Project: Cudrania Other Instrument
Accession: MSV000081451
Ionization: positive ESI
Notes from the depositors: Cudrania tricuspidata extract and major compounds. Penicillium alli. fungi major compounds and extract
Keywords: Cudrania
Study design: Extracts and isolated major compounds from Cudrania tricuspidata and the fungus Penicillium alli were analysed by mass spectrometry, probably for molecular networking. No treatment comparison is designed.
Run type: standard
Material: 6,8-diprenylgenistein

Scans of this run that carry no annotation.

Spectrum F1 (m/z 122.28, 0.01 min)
m/z 80.81 ... 21%, 89.96 ... 6%, 101.92 ... 81%, 103.92 ... 19%, 104.91 ... 5%, 109.18 ... 4%, 110.58 ... 100%, 121.96 ... 11%

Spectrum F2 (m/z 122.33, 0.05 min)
m/z 80.72 ... 11%, 89.85 ... 3%, 101.91 ... 78%, 103.86 ... 8%, 110.62 ... 100%, 121.94 ... 4%

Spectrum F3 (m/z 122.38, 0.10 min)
m/z 80.72 ... 10%, 89.87 ... 4%, 101.93 ... 98%, 103.92 ... 9%, 110.09 ... 23%, 110.74 ... 100%, 122.05 ... 7%

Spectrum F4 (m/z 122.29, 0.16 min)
m/z 78.90 ... 6%, 80.81 ... 25%, 89.87 ... 6%, 101.90 ... 66%, 103.95 ... 25%, 104.89 ... 12%, 110.59 ... 100%, 121.98 ... 11%

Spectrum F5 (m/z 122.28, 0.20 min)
m/z 78.84 ... 8%, 80.78 ... 32%, 87.88 ... 3%, 89.89 ... 11%, 93.93 ... 3%, 101.87 ... 100%, 103.95 ... 33%, 104.93 ... 14%, 110.19 ... 41%, 110.80 ... 89%, 121.94 ... 20%

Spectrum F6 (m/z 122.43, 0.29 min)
m/z 80.83 ... 5%, 101.92 ... 100%, 103.90 ... 6%, 110.17 ... 35%, 110.78 ... 84%, 119.55 ... 4%

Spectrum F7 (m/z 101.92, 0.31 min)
m/z 81.39 ... 9%, 90.35 ... 100%, 99.24 ... 60%

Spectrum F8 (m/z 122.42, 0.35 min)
m/z 80.78 ... 6%, 101.90 ... 86%, 103.96 ... 7%, 109.98 ... 16%, 110.59 ... 100%, 122.12 ... 6%

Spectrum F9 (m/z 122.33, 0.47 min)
m/z 80.83 ... 10%, 89.95 ... 4%, 94.95 ... 3%, 101.88 ... 86%, 103.90 ... 16%, 104.91 ... 6%, 110.04 ... 21%, 110.74 ... 100%, 121.97 ... 8%

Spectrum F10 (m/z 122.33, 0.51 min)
m/z 78.90 ... 4%, 80.79 ... 9%, 89.89 ... 4%, 93.95 ... 3%, 94.95 ... 4%, 101.93 ... 85%, 103.96 ... 21%, 104.97 ... 7%, 110.01 ... 12%, 110.73 ... 100%, 122.03 ... 6%

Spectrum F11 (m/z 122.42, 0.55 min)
m/z 80.82 ... 5%, 101.83 ... 100%, 103.98 ... 8%, 104.92 ... 5%, 110.04 ... 24%, 110.76 ... 97%, 122.08 ... 5%

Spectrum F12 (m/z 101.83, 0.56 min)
m/z 90.32 ... 100%, 99.15 ... 50%

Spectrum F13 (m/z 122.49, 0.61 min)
m/z 94.92 ... 3%, 101.86 ... 93%, 103.94 ... 7%, 104.90 ... 4%, 109.99 ... 21%, 110.65 ... 100%, 122.14 ... 6%

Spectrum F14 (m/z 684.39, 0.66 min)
m/z 269.11 ... 3%, 325.17 ... 6%, 341.14 ... 9%, 355.18 ... 21%, 358.31 ... 6%, 358.96 ... 46%, 429.23 ... 100%

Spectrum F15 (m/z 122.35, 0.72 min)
m/z 80.78 ... 11%, 89.93 ... 4%, 101.91 ... 100%, 103.95 ... 17%, 104.96 ... 5%, 110.19 ... 34%, 110.79 ... 91%, 119.54 ... 3%, 122.09 ... 11%

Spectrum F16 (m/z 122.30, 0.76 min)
m/z 78.83 ... 7%, 80.80 ... 16%, 89.87 ... 6%, 94.97 ... 5%, 101.85 ... 93%, 103.91 ... 34%, 104.94 ... 9%, 109.66 ... 10%, 110.65 ... 100%, 122.02 ... 18%

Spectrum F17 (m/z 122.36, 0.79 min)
m/z 80.79 ... 8%, 89.97 ... 4%, 101.89 ... 94%, 103.96 ... 13%, 104.90 ... 7%, 110.04 ... 18%, 110.68 ... 100%, 122.12 ... 8%

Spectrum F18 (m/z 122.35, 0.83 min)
m/z 78.84 ... 4%, 80.74 ... 11%, 89.84 ... 3%, 94.01 ... 3%, 101.90 ... 99%, 103.92 ... 14%, 104.82 ... 6%, 110.06 ... 30%, 110.74 ... 100%, 119.38 ... 4%, 121.97 ... 8%

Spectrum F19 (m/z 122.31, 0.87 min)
m/z 78.87 ... 5%, 80.80 ... 22%, 88.85 ... 4%, 89.91 ... 6%, 101.91 ... 97%, 103.97 ... 27%, 104.94 ... 7%, 109.99 ... 16%, 110.76 ... 100%, 121.99 ... 14%

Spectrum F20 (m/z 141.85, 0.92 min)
m/z 97.84 ... 63%, 113.77 ... 100%, 131.86 ... 3%

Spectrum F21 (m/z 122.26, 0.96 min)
m/z 78.87 ... 7%, 80.82 ... 33%, 89.97 ... 12%, 93.96 ... 4%, 100.84 ... 5%, 101.92 ... 100%, 103.86 ... 40%, 104.95 ... 25%, 106.83 ... 3%, 110.05 ... 31%, 110.76 ... 74%, 121.94 ... 24%

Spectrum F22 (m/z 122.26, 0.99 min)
m/z 78.85 ... 4%, 80.77 ... 16%, 89.91 ... 5%, 101.23 ... 4%, 101.86 ... 73%, 103.95 ... 29%, 104.93 ... 13%, 110.59 ... 100%, 121.99 ... 13%

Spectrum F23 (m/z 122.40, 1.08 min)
m/z 80.76 ... 3%, 89.96 ... 3%, 101.88 ... 100%, 103.95 ... 10%, 104.92 ... 4%, 110.11 ... 27%, 110.75 ... 97%, 122.03 ... 4%

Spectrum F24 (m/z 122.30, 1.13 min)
m/z 78.88 ... 5%, 80.67 ... 37%, 87.91 ... 3%, 89.29 ... 7%, 89.96 ... 4%, 101.91 ... 100%, 103.95 ... 67%, 104.85 ... 14%, 110.09 ... 34%, 110.73 ... 100%, 122.00 ... 15%

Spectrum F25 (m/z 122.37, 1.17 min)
m/z 78.87 ... 3%, 80.77 ... 9%, 89.88 ... 4%, 101.89 ... 88%, 103.87 ... 14%, 104.88 ... 6%, 110.57 ... 100%, 122.00 ... 6%

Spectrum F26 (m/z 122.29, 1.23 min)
m/z 78.79 ... 4%, 80.75 ... 21%, 89.95 ... 5%, 94.03 ... 4%, 101.83 ... 66%, 103.95 ... 24%, 104.90 ... 11%, 110.65 ... 100%, 122.03 ... 14%

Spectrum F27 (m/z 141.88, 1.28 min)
m/z 97.83 ... 58%, 113.78 ... 100%, 131.82 ... 5%

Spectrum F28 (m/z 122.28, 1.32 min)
m/z 78.84 ... 11%, 80.79 ... 23%, 85.85 ... 4%, 89.89 ... 10%, 93.92 ... 4%, 94.91 ... 7%, 101.03 ... 5%, 101.93 ... 71%, 103.93 ... 71%, 104.89 ... 13%, 110.60 ... 100%, 122.03 ... 22%

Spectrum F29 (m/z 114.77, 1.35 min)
m/z 68.92 ... 13%, 69.92 ... 4%, 70.84 ... 6%, 71.93 ... 10%, 72.85 ... 27%, 73.84 ... 28%, 78.80 ... 18%, 82.78 ... 17%, 84.99 ... 5%, 85.98 ... 4%, 86.93 ... 18%, 87.91 ... 18%, 95.86 ... 40%, 96.92 ... 100%, 97.88 ... 5%, 102.38 ... 17%, 103.24 ... 3%, 114.93 ... 6%

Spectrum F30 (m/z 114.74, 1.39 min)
m/z 68.84 ... 16%, 71.88 ... 7%, 72.85 ... 37%, 73.90 ... 33%, 78.91 ... 30%, 82.88 ... 9%, 84.93 ... 6%, 86.15 ... 8%, 86.98 ... 34%, 87.85 ... 24%, 95.90 ... 36%, 96.96 ... 100%, 97.97 ... 7%, 102.38 ... 14%, 103.33 ... 4%, 114.91 ... 8%

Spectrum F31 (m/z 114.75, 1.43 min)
m/z 58.89 ... 4%, 68.86 ... 13%, 69.85 ... 4%, 71.97 ... 9%, 72.90 ... 26%, 73.87 ... 29%, 78.88 ... 13%, 82.98 ... 10%, 85.91 ... 5%, 86.85 ... 25%, 87.92 ... 21%, 94.47 ... 3%, 95.88 ... 31%, 96.88 ... 100%, 97.96 ... 11%, 102.37 ... 4%, 103.22 ... 5%

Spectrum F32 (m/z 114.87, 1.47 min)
m/z 68.89 ... 11%, 70.85 ... 4%, 71.88 ... 8%, 72.82 ... 26%, 73.91 ... 83%, 78.92 ... 13%, 82.87 ... 49%, 84.96 ... 9%, 86.85 ... 27%, 87.93 ... 42%, 95.88 ... 22%, 96.92 ... 100%, 97.95 ... 6%, 102.32 ... 4%

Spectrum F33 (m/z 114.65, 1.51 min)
m/z 58.89 ... 6%, 67.88 ... 4%, 68.84 ... 12%, 69.82 ... 7%, 70.87 ... 4%, 71.86 ... 12%, 72.88 ... 44%, 73.87 ... 50%, 78.89 ... 18%, 84.28 ... 4%, 84.92 ... 6%, 86.09 ... 10%, 86.96 ... 28%, 87.92 ... 33%, 95.85 ... 44%, 96.93 ... 100%, 97.88 ... 17%, 102.26 ... 8%, 103.38 ... 5%

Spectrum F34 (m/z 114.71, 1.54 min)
m/z 57.96 ... 6%, 58.85 ... 4%, 68.92 ... 9%, 72.02 ... 18%, 72.79 ... 48%, 73.90 ... 47%, 78.92 ... 13%, 84.87 ... 5%, 86.84 ... 17%, 87.95 ... 41%, 93.77 ... 5%, 95.83 ... 36%, 96.86 ... 100%, 97.92 ... 12%, 102.41 ... 16%, 103.37 ... 7%

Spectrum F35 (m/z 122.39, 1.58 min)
m/z 80.75 ... 7%, 101.93 ... 69%, 103.98 ... 13%, 104.96 ... 5%, 110.58 ... 100%, 122.07 ... 3%

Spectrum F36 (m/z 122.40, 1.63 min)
m/z 80.85 ... 4%, 89.97 ... 4%, 101.82 ... 100%, 103.89 ... 11%, 104.90 ... 5%, 110.05 ... 30%, 110.67 ... 81%, 122.05 ... 9%

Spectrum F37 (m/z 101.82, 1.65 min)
m/z 90.33 ... 100%, 99.17 ... 47%

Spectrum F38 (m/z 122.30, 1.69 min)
m/z 59.84 ... 4%, 78.83 ... 7%, 80.78 ... 21%, 87.84 ... 3%, 88.91 ... 4%, 89.94 ... 12%, 101.76 ... 100%, 103.97 ... 53%, 104.93 ... 20%, 110.05 ... 31%, 110.72 ... 70%, 121.98 ... 19%

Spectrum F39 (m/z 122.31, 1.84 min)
m/z 78.80 ... 5%, 80.77 ... 12%, 89.89 ... 6%, 101.90 ... 86%, 103.94 ... 17%, 104.90 ... 9%, 110.55 ... 100%

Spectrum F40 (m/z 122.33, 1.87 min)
m/z 80.76 ... 13%, 89.96 ... 4%, 101.91 ... 67%, 103.87 ... 13%, 104.89 ... 6%, 110.05 ... 22%, 110.71 ... 100%, 122.07 ... 5%

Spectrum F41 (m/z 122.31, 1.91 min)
m/z 78.88 ... 3%, 80.14 ... 3%, 80.84 ... 17%, 89.03 ... 4%, 89.90 ... 9%, 93.82 ... 3%, 101.89 ... 100%, 104.01 ... 24%, 104.94 ... 9%, 110.09 ... 26%, 110.75 ... 98%, 118.69 ... 4%, 121.94 ... 11%

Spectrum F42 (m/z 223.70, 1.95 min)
m/z 149.05 ... 5%, 166.96 ... 6%, 177.03 ... 100%, 178.05 ... 4%, 179.05 ... 3%, 181.20 ... 6%, 182.00 ... 8%, 182.91 ... 43%, 187.08 ... 5%, 195.07 ... 9%, 200.21 ... 7%, 200.90 ... 53%, 205.12 ... 38%, 206.06 ... 9%, 207.15 ... 5%, 209.02 ... 4%, 224.08 ... 4%

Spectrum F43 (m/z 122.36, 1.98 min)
m/z 78.82 ... 4%, 80.80 ... 10%, 89.92 ... 4%, 94.87 ... 4%, 101.91 ... 87%, 103.98 ... 14%, 104.94 ... 4%, 109.92 ... 14%, 110.69 ... 100%

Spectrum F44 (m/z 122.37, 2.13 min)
m/z 80.82 ... 7%, 101.87 ... 79%, 103.93 ... 10%, 104.95 ... 6%, 110.61 ... 100%, 121.99 ... 7%

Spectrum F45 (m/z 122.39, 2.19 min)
m/z 80.78 ... 7%, 89.96 ... 5%, 95.00 ... 6%, 101.85 ... 100%, 103.97 ... 14%, 104.92 ... 6%, 110.08 ... 32%, 110.76 ... 93%, 122.08 ... 11%

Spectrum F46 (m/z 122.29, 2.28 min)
m/z 78.81 ... 3%, 80.82 ... 19%, 89.87 ... 6%, 93.99 ... 4%, 101.87 ... 76%, 103.84 ... 25%, 104.98 ... 8%, 110.51 ... 100%, 121.99 ... 11%

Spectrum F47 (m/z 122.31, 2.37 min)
m/z 78.80 ... 7%, 80.83 ... 15%, 89.91 ... 12%, 94.86 ... 7%, 101.83 ... 77%, 103.93 ... 22%, 104.84 ... 10%, 109.92 ... 16%, 110.69 ... 100%, 119.71 ... 4%, 121.99 ... 9%

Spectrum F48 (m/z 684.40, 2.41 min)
m/z 269.12 ... 3%, 325.21 ... 5%, 341.14 ... 11%, 355.20 ... 21%, 358.90 ... 48%, 429.31 ... 100%

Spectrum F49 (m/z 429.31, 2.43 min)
m/z 341.14 ... 20%, 358.27 ... 13%, 358.94 ... 100%

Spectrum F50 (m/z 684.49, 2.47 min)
m/z 268.96 ... 3%, 325.19 ... 5%, 341.15 ... 10%, 355.22 ... 19%, 358.97 ... 43%, 429.24 ... 100%

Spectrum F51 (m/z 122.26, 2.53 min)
m/z 58.75 ... 3%, 78.87 ... 9%, 80.75 ... 39%, 87.94 ... 3%, 88.94 ... 5%, 89.84 ... 15%, 93.88 ... 12%, 94.81 ... 5%, 101.85 ... 83%, 103.92 ... 69%, 104.87 ... 18%, 110.22 ... 50%, 110.84 ... 100%, 111.96 ... 5%, 122.05 ... 25%

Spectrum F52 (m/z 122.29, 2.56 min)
m/z 59.73 ... 3%, 78.91 ... 6%, 80.83 ... 16%, 89.95 ... 8%, 93.88 ... 5%, 94.97 ... 4%, 101.90 ... 75%, 103.95 ... 27%, 104.94 ... 11%, 110.65 ... 100%, 122.04 ... 10%

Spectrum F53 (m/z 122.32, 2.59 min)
m/z 78.86 ... 5%, 80.82 ... 16%, 88.86 ... 4%, 89.88 ... 9%, 94.89 ... 5%, 101.92 ... 78%, 103.85 ... 26%, 104.86 ... 11%, 109.73 ... 16%, 110.70 ... 100%, 119.42 ... 3%, 121.94 ... 21%

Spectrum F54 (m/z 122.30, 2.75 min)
m/z 80.78 ... 19%, 89.80 ... 9%, 101.83 ... 75%, 104.01 ... 33%, 104.90 ... 14%, 109.96 ... 13%, 110.71 ... 100%, 121.93 ... 12%

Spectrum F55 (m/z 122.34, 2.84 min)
m/z 78.85 ... 5%, 80.79 ... 15%, 89.89 ... 4%, 94.92 ... 4%, 101.91 ... 91%, 103.93 ... 20%, 104.95 ... 10%, 110.05 ... 19%, 110.70 ... 100%, 122.04 ... 12%

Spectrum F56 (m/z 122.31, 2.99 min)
m/z 78.86 ... 6%, 80.79 ... 16%, 89.97 ... 11%, 94.95 ... 4%, 101.88 ... 71%, 103.95 ... 32%, 104.95 ... 13%, 110.61 ... 100%, 122.00 ... 11%

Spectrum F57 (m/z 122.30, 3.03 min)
m/z 58.96 ... 3%, 59.71 ... 3%, 78.88 ... 8%, 80.01 ... 4%, 80.72 ... 45%, 88.90 ... 3%, 89.97 ... 17%, 94.02 ... 6%, 101.91 ... 99%, 103.86 ... 54%, 104.94 ... 23%, 107.69 ... 3%, 110.13 ... 19%, 110.74 ... 100%, 119.62 ... 4%, 122.00 ... 22%

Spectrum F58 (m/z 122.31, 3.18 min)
m/z 78.84 ... 6%, 80.69 ... 17%, 89.93 ... 11%, 93.94 ... 3%, 94.92 ... 5%, 101.91 ... 100%, 103.85 ... 27%, 104.89 ... 10%, 110.22 ... 45%, 110.83 ... 63%, 119.17 ... 4%, 122.02 ... 11%

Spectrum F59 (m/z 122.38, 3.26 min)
m/z 78.87 ... 4%, 80.82 ... 13%, 89.89 ... 5%, 94.96 ... 7%, 101.84 ... 99%, 103.94 ... 17%, 104.95 ... 9%, 110.17 ... 36%, 110.80 ... 100%, 122.17 ... 9%

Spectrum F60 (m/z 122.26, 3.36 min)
m/z 59.92 ... 5%, 78.96 ... 11%, 80.82 ... 36%, 88.07 ... 4%, 88.86 ... 10%, 89.91 ... 26%, 93.90 ... 8%, 95.02 ... 3%, 101.87 ... 82%, 103.85 ... 52%, 104.98 ... 27%, 106.97 ... 3%, 109.79 ... 16%, 110.71 ... 100%, 122.05 ... 45%
